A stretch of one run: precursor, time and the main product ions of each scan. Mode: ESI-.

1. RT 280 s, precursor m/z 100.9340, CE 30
100.9340[1.00], 73.0298[0.17], 59.0141[0.05], 57.0348[0.04], 55.0191[0.01]

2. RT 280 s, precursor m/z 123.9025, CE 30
123.9025[1.00], 110.3906[0.07], 65.1767[0.07], 40.4710[0.06]

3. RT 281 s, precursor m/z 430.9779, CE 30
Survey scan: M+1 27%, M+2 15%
328.9351[0.11], 308.9935[0.12], 194.9052[0.23], 116.9289[1.00]

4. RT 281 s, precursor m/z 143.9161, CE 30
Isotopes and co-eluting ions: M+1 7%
143.9162[0.30], 100.9342[0.08], 100.9266[0.02], 99.9262[1.00]

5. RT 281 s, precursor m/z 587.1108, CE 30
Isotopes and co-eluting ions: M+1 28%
403.0797[1.00], 382.2119[0.67], 292.0308[0.66], 142.8732[0.56]

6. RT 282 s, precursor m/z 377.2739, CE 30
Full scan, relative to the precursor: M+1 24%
301.5798[0.83], 179.1890[0.86], 123.8025[0.80], 83.4314[1.00], 51.1934[0.81]

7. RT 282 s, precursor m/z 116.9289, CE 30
116.9290[1.00], 99.9261[0.02], 73.0299[0.01]

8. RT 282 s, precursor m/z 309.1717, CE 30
309.1710[0.13], 291.9854[0.11], 291.1990[0.21], 290.9831[0.56], 281.1786[0.10], 280.9567[0.17], 279.9540[1.00], 272.9730[0.29], 264.9679[0.30], 262.9503[0.41]
247.9586[0.14], 246.9564[0.79], 244.9406[0.10], 219.1770[0.17], 209.1552[0.13], 187.0988[0.09], 162.1054[0.12], 100.9342[0.10]

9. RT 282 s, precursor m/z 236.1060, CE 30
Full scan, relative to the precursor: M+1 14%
236.1062[1.00], 218.0959[0.11], 192.1166[0.20], 55.9525[0.11]

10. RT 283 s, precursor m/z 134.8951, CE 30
135.0453[0.01], 135.0320[0.01], 134.8952[1.00], 134.8663[0.04], 134.0478[0.03]

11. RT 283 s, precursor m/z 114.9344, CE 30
114.9346[1.00], 102.9897[0.04], 97.9326[0.04], 86.9335[0.03]

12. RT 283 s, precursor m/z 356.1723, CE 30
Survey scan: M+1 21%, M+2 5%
242.3634[0.97], 134.3881[1.00]

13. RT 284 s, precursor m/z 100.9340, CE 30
100.9340[1.00], 73.0298[0.14], 59.0140[0.05], 57.0348[0.03]

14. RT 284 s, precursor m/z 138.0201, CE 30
138.0202[1.00], 137.8928[0.35], 137.0251[0.20], 136.8922[0.15]

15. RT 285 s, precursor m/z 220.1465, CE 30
220.1471[1.00], 173.8516[0.17], 131.4999[0.19], 96.8056[0.18], 62.0817[0.16], 61.6762[0.16]

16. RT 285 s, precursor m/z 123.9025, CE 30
123.9027[1.00], 94.0304[0.11], 93.1108[0.06]

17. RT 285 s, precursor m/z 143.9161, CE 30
143.9162[0.29], 100.9342[0.10], 100.9265[0.02], 99.9262[1.00]

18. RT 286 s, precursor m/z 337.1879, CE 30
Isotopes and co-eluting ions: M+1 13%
283.7065[1.00], 76.4091[0.95]

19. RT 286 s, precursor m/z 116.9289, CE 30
116.9290[1.00], 99.9261[0.02], 73.0298[0.01]

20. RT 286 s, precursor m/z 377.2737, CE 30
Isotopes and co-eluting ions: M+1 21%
302.7967[0.84], 241.2369[1.00], 60.0927[0.97], 57.9745[0.94]

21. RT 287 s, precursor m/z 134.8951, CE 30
134.8953[1.00], 107.9613[0.01]

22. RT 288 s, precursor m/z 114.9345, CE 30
114.9346[1.00], 88.1866[0.04], 85.0348[0.03], 76.3714[0.04], 60.1153[0.04], 56.6299[0.04], 54.2251[0.03], 52.8384[0.04], 49.5339[0.03], 43.5217[0.04]
43.1622[0.03], 40.4132[0.03]

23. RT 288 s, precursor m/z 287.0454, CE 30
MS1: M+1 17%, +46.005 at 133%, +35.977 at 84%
154.9478[1.00], 81.8283[0.14], 52.8999[0.12]

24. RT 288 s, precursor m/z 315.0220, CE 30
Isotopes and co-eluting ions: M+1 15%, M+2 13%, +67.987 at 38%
315.0219[0.40], 269.9583[0.41], 269.0177[0.59], 266.3177[0.35], 245.0687[0.45], 116.9294[1.00]

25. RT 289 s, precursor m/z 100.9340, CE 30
100.9341[1.00], 73.0298[0.12], 59.0141[0.04], 57.0349[0.03], 55.0191[0.01]

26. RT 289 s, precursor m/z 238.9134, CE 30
194.9070[1.00], 116.9291[0.81], 98.0251[0.48], 50.0453[0.40]

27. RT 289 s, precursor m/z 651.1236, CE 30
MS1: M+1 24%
477.2941[0.82], 455.9023[1.00], 427.0747[0.92], 407.0706[0.85], 117.0735[0.78], 71.1026[0.81]

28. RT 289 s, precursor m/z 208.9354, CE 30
191.0575[1.00], 76.9703[0.70], 66.9702[0.54]

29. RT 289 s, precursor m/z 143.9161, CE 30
143.9161[0.32], 100.9344[0.11], 100.9266[0.02], 99.9262[1.00]

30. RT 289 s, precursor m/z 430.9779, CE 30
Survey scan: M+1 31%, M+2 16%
308.9937[0.24], 194.9066[0.28], 177.0295[0.14], 116.9289[1.00]

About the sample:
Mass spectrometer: Thermo Orbitrap Exploris 120
Group: thermophile
Treatment: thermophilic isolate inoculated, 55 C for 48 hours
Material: sterilized milk culture
Method: negative ion mode
Strain: isolate BR2
This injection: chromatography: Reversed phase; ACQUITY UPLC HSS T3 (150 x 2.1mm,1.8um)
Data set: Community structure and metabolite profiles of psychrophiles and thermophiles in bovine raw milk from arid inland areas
